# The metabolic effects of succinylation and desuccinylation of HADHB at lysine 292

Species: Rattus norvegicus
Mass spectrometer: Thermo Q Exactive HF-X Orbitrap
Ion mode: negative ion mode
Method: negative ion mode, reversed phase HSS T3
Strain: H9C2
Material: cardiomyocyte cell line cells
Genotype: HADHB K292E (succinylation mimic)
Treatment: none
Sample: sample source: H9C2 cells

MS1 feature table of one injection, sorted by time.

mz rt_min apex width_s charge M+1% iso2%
113.0344 6.86 5.7e5 8 - - -
688.4876 6.86 5.5e5 17 - - -
83.0242 6.87 4.7e6 5 - - -
307.1899 6.87 3.8e6 4 1 30 -
280.9830 6.87 2.8e6 55 - - -
224.0276 6.87 2.7e6 7 - - -
97.0396 6.87 1.4e6 25 - - -
225.0250 6.87 1.4e6 9 - - -
240.0598 6.87 1.3e6 11 - - -
137.0233 6.87 1.3e6 28 - - -
701.5279 6.87 1.0e6 22 - - -
136.0505 6.87 9.9e5 10 - - -
778.5641 6.87 8.0e5 10 - - -
621.3006 6.87 6.7e5 12 - - -
294.9813 6.87 6.6e5 16 - - -
435.0001 6.87 4.7e5 4 - - -
327.2536 6.89 1.4e6 6 - - -
767.5465 6.89 1.1e6 14 1 67 -
374.2574 6.89 8.6e5 3 - - -
698.5157 6.89 8.5e5 17 1 68 -
601.0450 6.89 7.9e5 6 - - -
147.0290 6.89 7.0e5 21 - - -
281.2123 6.89 6.3e5 11 - - -
112.9981 6.89 5.9e5 30 - - -
174.0226 6.89 5.6e5 11 - - -
247.1701 6.90 4.6e6 4 - - -
574.4966 6.90 7.6e5 13 - - -
842.5935 6.90 7.6e5 10 - - -
506.3240 6.91 1.5e6 5 - - -
237.0912 6.91 8.3e5 13 - - -
95.0240 6.91 6.4e5 12 - - -
300.1992 6.91 5.0e5 6 - - -
379.3142 6.92 3.0e6 5 - - -
357.0123 6.92 2.2e6 5 - - -
380.3188 6.92 2.0e6 5 - - -
333.1703 6.92 1.7e6 4 - - -
365.2665 6.92 9.5e5 11 - - -
325.2377 6.92 9.2e5 10 - - -
319.2407 6.92 8.6e5 5 - - -
475.2874 6.92 8.1e5 21 - - -
83.0002 6.92 7.3e5 17 - - -
355.2841 6.92 6.9e5 13 - - -
433.0645 6.94 4.2e6 5 1 28 17
285.2434 6.94 2.8e6 6 1 23 -
567.5318 6.94 2.8e6 6 1 39 -
343.1698 6.94 2.7e6 5 - - -
343.2852 6.94 2.4e6 9 - - -
329.2681 6.94 1.5e6 10 - - -
409.0227 6.94 1.5e6 4 - - -
393.3359 6.94 1.2e6 8 - - -
377.0396 6.94 1.0e6 7 - - -
411.0193 6.94 8.0e5 6 - - -
143.1067 6.94 7.8e5 7 - - -
291.1606 6.94 7.0e5 13 - - -
439.3037 6.94 6.7e5 5 - - -
104.9463 6.94 6.3e5 13 - - -
137.1302 6.94 6.0e5 13 - - -
433.3137 6.94 4.7e5 6 - - -
109.0832 6.94 4.7e5 5 - - -
307.1219 6.95 2.5e6 4 - - -
297.2783 6.95 2.2e6 16 - - -
524.2981 6.95 1.8e6 8 1 25 -
510.9968 6.95 1.7e6 10 1 40 -
280.0905 6.95 1.6e6 3 - - -
395.2893 6.95 8.9e5 7 - - -
144.9905 6.95 7.8e5 35 - - -
617.0745 6.95 7.3e5 11 - - -
618.0796 6.95 6.8e5 5 - - -
137.0346 6.95 5.8e5 18 - - -
721.5029 6.95 5.7e5 6 - - -
79.9542 6.95 5.1e5 31 - - -
371.0641 6.96 2.9e6 10 1 28 -
527.0272 6.96 1.9e6 14 1 50 -
251.0598 6.96 1.6e6 4 - - -
775.5416 6.96 1.5e6 21 - - -
752.5547 6.96 1.1e6 14 - - -
281.0877 6.96 7.6e5 5 - - -
169.0858 6.96 5.2e5 10 - - -
330.2639 6.97 3.8e6 4 - - -
230.1538 6.97 2.8e6 4 1 23 -
277.1447 6.97 2.0e6 6 - - -
306.2216 6.97 1.6e6 4 - - -
357.0771 6.97 1.2e6 12 - - -
117.0546 6.97 6.1e5 8 - - -
85.0031 6.97 5.7e5 18 - - -
75.0077 6.97 4.3e5 11 - - -
267.1424 6.99 2.6e6 16 - - -
795.5228 6.99 1.1e6 6 - - -
337.1319 6.99 8.2e5 8 - - -
411.1491 6.99 6.5e5 4 - - -
672.4911 6.99 5.3e5 6 - - -
130.9916 6.99 4.9e5 23 - - -
719.4890 6.99 4.0e5 9 - - -
183.0039 7.00 1.5e6 54 - - -
377.1738 7.00 6.8e5 10 - - -
300.1992 7.00 6.4e5 6 - - -
211.1702 7.01 1.4e6 12 - - -
223.1695 7.01 1.3e6 9 - - -
269.2467 7.01 4.9e5 11 - - -
822.5441 7.01 4.3e5 6 - - -
